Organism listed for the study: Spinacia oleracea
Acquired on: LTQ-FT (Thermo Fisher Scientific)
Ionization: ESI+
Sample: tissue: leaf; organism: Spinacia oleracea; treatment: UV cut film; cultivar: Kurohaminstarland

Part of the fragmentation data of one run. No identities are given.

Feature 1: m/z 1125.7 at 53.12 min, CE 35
769.5, int 1
864.5, int 3
865.5, int 4
882.5, int 1
883.6, int 1
899.6, int 1
900.5, int 2
913.6, int 1
949.6, int 2
950.6, int 2
967.7, int 1
968.6, int 1
994.7, int 2
995.6, int 6
996.5, int 9
1023.6, int 1
1038.0, int 1
1038.7, int 5
1039.6, int 7
1062.8, int 1
1063.7, int 2
1066.0, int 17
1066.7, int 82
1067.6, int 100
1068.5, int 7
1079.6, int 1
1096.6, int 3
1097.6, int 4
1106.0, int 2
1106.6, int 17
1107.6, int 34
1108.6, int 2

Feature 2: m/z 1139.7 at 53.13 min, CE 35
879.4, int 1
914.4, int 2
1010.5, int 4
1053.5, int 5
1081.5, int 100
1082.6, int 8
1111.6, int 2
1121.5, int 37
1122.6, int 3

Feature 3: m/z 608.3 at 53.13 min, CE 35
395.3, int 2
547.3, int 100
548.3, int 41
575.2, int 4
576.3, int 2
579.3, int 3
580.3, int 2

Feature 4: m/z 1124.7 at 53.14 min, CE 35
863.6, int 2
864.5, int 3
898.7, int 1
899.6, int 2
949.5, int 2
967.6, int 2
994.6, int 3
995.5, int 9
1037.6, int 2
1038.5, int 6
1062.6, int 2
1065.7, int 31
1066.6, int 100
1067.7, int 7
1078.4, int 1
1096.6, int 3
1105.7, int 6
1106.6, int 27
1107.6, int 2

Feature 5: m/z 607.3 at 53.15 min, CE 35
395.4, int 1
547.3, int 100
548.3, int 10
575.2, int 4
579.3, int 4

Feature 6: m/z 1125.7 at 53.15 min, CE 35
769.5, int 1
863.5, int 2
864.5, int 3
865.4, int 3
883.5, int 1
899.5, int 2
900.7, int 1
912.6, int 1
949.5, int 2
950.6, int 3
967.5, int 1
968.7, int 1
994.6, int 1
995.6, int 8
996.5, int 7
1038.5, int 4
1039.6, int 6
1062.5, int 1
1063.6, int 2
1066.5, int 92
1067.5, int 100
1068.5, int 4
1079.5, int 1
1096.5, int 3
1097.6, int 4
1106.6, int 22
1107.6, int 27
1108.6, int 1

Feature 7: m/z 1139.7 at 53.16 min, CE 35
879.3, int 2
914.6, int 2
1010.4, int 5
1053.5, int 5
1081.5, int 100
1082.5, int 14
1111.6, int 3
1121.5, int 37
1122.7, int 4

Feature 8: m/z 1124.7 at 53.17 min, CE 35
785.5, int 1
863.5, int 3
864.5, int 3
881.7, int 1
898.4, int 2
899.5, int 2
948.5, int 1
949.6, int 3
994.5, int 6
995.5, int 9
1037.6, int 4
1038.5, int 7
1061.5, int 1
1062.7, int 2
1065.6, int 72
1066.5, int 100
1067.5, int 6
1095.4, int 2
1096.6, int 4
1105.5, int 15
1106.6, int 25
1107.7, int 2

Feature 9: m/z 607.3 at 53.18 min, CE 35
395.2, int 2
547.3, int 100
548.3, int 8
575.2, int 4
579.3, int 3

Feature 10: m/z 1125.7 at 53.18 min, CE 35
768.4, int 1
863.4, int 1
864.5, int 4
865.5, int 2
882.4, int 1
899.6, int 2
949.5, int 2
950.6, int 2
967.4, int 1
995.5, int 8
996.6, int 6
1038.6, int 5
1039.6, int 5
1062.9, int 1
1066.5, int 100
1067.5, int 80
1068.5, int 3
1096.6, int 3
1097.6, int 3
1106.6, int 22
1107.6, int 23

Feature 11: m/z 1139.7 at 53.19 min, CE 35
879.4, int 1
914.5, int 2
1010.6, int 4
1053.5, int 4
1081.5, int 100
1082.6, int 11
1111.5, int 3
1121.5, int 40
1122.6, int 4

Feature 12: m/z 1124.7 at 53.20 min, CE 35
863.5, int 2
864.5, int 4
882.4, int 1
898.5, int 2
899.6, int 2
948.5, int 2
949.5, int 3
994.5, int 6
995.5, int 9
1037.7, int 4
1038.6, int 6
1061.9, int 1
1062.8, int 2
1065.7, int 65
1066.6, int 100
1067.6, int 9
1095.5, int 2
1096.6, int 5
1105.5, int 12
1106.6, int 29
1107.6, int 3

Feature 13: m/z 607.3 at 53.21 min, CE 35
395.2, int 2
547.3, int 100
548.2, int 8
575.3, int 3
579.3, int 4

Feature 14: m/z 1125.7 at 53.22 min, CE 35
863.9, int 1
864.8, int 2
865.6, int 3
900.6, int 1
950.6, int 2
995.8, int 3
996.6, int 6
1038.5, int 1
1039.6, int 6
1063.5, int 3
1065.8, int 2
1066.7, int 28
1067.6, int 100
1068.6, int 5
1097.6, int 3
1106.8, int 4
1107.6, int 29
1108.6, int 2

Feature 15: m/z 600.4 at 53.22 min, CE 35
181.2, int 23
195.3, int 12
197.3, int 12
203.2, int 16
207.3, int 16
209.2, int 23
221.2, int 89
222.2, int 16
223.1, int 21
235.2, int 24
247.2, int 18
249.2, int 15
285.3, int 13
287.2, int 22
299.2, int 21
313.2, int 14
325.3, int 13
339.3, int 13
343.3, int 12
361.2, int 13
365.3, int 18
375.3, int 15
377.3, int 12
387.3, int 19
391.3, int 37
392.3, int 12
413.4, int 17
419.2, int 57
420.2, int 34
431.3, int 23
432.4, int 16
541.4, int 14
543.3, int 33
544.4, int 15
581.4, int 100
582.3, int 53

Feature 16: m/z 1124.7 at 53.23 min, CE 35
863.5, int 2
864.4, int 4
882.6, int 1
899.6, int 2
949.5, int 2
967.5, int 1
994.6, int 5
995.6, int 9
1037.5, int 2
1038.6, int 7
1062.7, int 2
1065.7, int 48
1066.6, int 100
1067.6, int 8
1095.5, int 2
1096.6, int 3
1105.6, int 8
1106.6, int 30
1107.6, int 3

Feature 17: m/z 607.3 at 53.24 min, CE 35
395.3, int 3
547.3, int 100
548.3, int 8
575.2, int 4
579.3, int 3

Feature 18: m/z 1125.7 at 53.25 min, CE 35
864.4, int 3
865.5, int 2
900.6, int 1
949.5, int 1
950.6, int 2
995.4, int 6
996.5, int 7
1038.7, int 3
1039.6, int 6
1062.4, int 1
1063.6, int 2
1065.5, int 4
1066.6, int 50
1067.5, int 100
1068.7, int 6
1079.6, int 1
1096.8, int 1
1097.6, int 5
1106.6, int 11
1107.6, int 27
1108.5, int 2

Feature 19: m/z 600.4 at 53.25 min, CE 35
181.1, int 18
195.2, int 18
197.1, int 18
203.2, int 14
207.1, int 22
209.1, int 21
221.2, int 92
222.2, int 24
223.2, int 23
247.3, int 18
251.1, int 18
261.1, int 15
273.2, int 13
275.2, int 16
287.1, int 24
299.2, int 27
301.3, int 13
313.3, int 13
319.2, int 16
343.2, int 16
365.2, int 19
377.3, int 21
387.2, int 37
391.3, int 51
392.3, int 22
413.3, int 14
419.2, int 78
420.3, int 28
431.2, int 46
432.3, int 16
541.5, int 16
543.3, int 39
544.3, int 28
563.5, int 14
581.3, int 100
582.3, int 70

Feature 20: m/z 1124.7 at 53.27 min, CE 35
863.4, int 2
864.4, int 5
899.6, int 2
949.5, int 2
967.6, int 1
994.5, int 2
995.5, int 9
1037.7, int 2
1038.6, int 6
1062.7, int 2
1065.7, int 38
1066.6, int 100
1067.6, int 11
1078.6, int 1
1095.4, int 1
1096.6, int 5
1105.6, int 6
1106.6, int 28
1107.8, int 2

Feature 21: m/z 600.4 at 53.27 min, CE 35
181.2, int 18
193.1, int 11
195.2, int 12
197.3, int 12
203.3, int 14
207.2, int 14
209.2, int 18
221.2, int 100
222.3, int 20
223.3, int 17
235.3, int 12
247.2, int 21
249.2, int 14
251.2, int 19
275.2, int 16
287.2, int 14
299.2, int 29
300.2, int 12
313.2, int 11
319.2, int 13
365.3, int 18
375.2, int 17
387.3, int 17
391.2, int 38
392.2, int 18
413.3, int 15
419.3, int 57
420.3, int 30
431.3, int 37
432.3, int 15
541.2, int 12
542.6, int 17
543.3, int 32
544.2, int 18
581.4, int 76
582.3, int 64

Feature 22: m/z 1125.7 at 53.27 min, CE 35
864.4, int 3
865.4, int 4
899.4, int 2
900.5, int 2
949.6, int 2
950.6, int 3
968.7, int 2
994.5, int 1
995.6, int 8
996.6, int 9
1038.5, int 4
1039.5, int 8
1062.6, int 1
1063.5, int 3
1065.9, int 14
1066.7, int 79
1067.6, int 100
1068.6, int 5
1096.5, int 3
1097.6, int 5
1106.5, int 18
1107.6, int 31

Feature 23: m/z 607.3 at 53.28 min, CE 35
395.2, int 4
547.3, int 100
548.2, int 9
575.2, int 4
579.3, int 4

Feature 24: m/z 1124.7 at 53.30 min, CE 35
863.5, int 3
864.5, int 3
882.6, int 1
898.4, int 2
899.6, int 2
948.5, int 1
949.5, int 2
994.5, int 6
995.5, int 8
1037.5, int 4
1038.6, int 6
1061.6, int 1
1062.7, int 2
1065.6, int 56
1066.5, int 100
1067.6, int 6
1095.5, int 1
1096.6, int 4
1105.5, int 13
1106.6, int 28
1107.7, int 1

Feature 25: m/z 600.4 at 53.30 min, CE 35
181.2, int 21
197.1, int 17
203.1, int 16
207.2, int 13
209.2, int 21
221.1, int 100
222.1, int 23
223.2, int 27
235.2, int 15
237.2, int 15
247.2, int 25
251.2, int 21
261.2, int 13
275.3, int 12
287.2, int 16
299.2, int 25
300.3, int 12
311.0, int 17
313.3, int 16
365.2, int 22
375.2, int 16
377.3, int 13
387.2, int 27
388.2, int 17
391.3, int 46
392.3, int 18
413.2, int 18
419.3, int 58
420.3, int 26
431.2, int 32
432.3, int 17
507.4, int 13
543.4, int 45
544.3, int 22
581.3, int 77
582.4, int 53

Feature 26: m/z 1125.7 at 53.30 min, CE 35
864.5, int 3
865.4, int 3
883.4, int 1
899.5, int 2
900.5, int 2
950.6, int 2
995.5, int 6
996.6, int 8
1038.5, int 3
1039.6, int 7
1062.7, int 1
1063.6, int 2
1065.8, int 7
1066.7, int 61
1067.6, int 100
1068.6, int 5
1079.7, int 1
1096.6, int 2
1097.7, int 4
1106.7, int 13
1107.6, int 27
1108.7, int 1

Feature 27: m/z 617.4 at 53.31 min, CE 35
181.4, int 8
183.3, int 6
197.2, int 8
203.2, int 8
221.2, int 26
223.2, int 13
239.5, int 6
283.3, int 7
285.5, int 14
291.2, int 6
298.4, int 8
299.3, int 16
300.4, int 10
301.4, int 14
315.4, int 10
325.4, int 8
339.3, int 6
342.1, int 6
348.3, int 9
391.1, int 11
395.4, int 6
405.5, int 7
431.5, int 27
457.1, int 7
507.1, int 6
523.5, int 15
524.4, int 6
525.3, int 26
541.6, int 9
542.4, int 12
554.9, int 6
559.5, int 19
563.3, int 11
581.5, int 7
598.4, int 60
599.4, int 100

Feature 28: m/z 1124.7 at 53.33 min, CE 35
767.5, int 1
768.4, int 1
863.4, int 3
864.4, int 4
882.5, int 1
898.4, int 2
899.5, int 2
948.5, int 2
949.6, int 2
967.6, int 1
994.5, int 6
995.6, int 8
1037.6, int 4
1038.6, int 6
1062.6, int 2
1065.5, int 66
1066.5, int 100
1067.6, int 5
1095.5, int 2
1096.6, int 4
1105.6, int 16
1106.6, int 26
1107.6, int 2

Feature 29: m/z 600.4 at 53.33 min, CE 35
181.1, int 16
195.3, int 17
203.2, int 12
207.1, int 20
209.2, int 21
221.1, int 100
222.2, int 20
223.3, int 24
235.1, int 11
247.2, int 17
249.2, int 12
251.3, int 21
273.2, int 11
275.3, int 16
287.2, int 11
299.2, int 25
311.2, int 14
313.4, int 15
365.4, int 18
373.2, int 12
375.2, int 11
377.2, int 16
387.3, int 30
391.4, int 45
392.3, int 13
413.3, int 17
419.2, int 71
420.4, int 19
431.3, int 32
432.3, int 14
507.4, int 14
541.4, int 12
543.3, int 30
544.3, int 15
581.3, int 88
582.4, int 54

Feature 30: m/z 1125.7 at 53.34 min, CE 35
769.4, int 1
864.4, int 2
865.4, int 3
899.5, int 1
900.6, int 2
950.5, int 2
995.6, int 4
996.5, int 10
1023.7, int 1
1038.7, int 2
1039.6, int 6
1063.7, int 2
1065.6, int 3
1066.6, int 30
1067.5, int 100
1068.6, int 6
1079.5, int 1
1097.5, int 4
1106.5, int 5
1107.6, int 30
1108.6, int 2
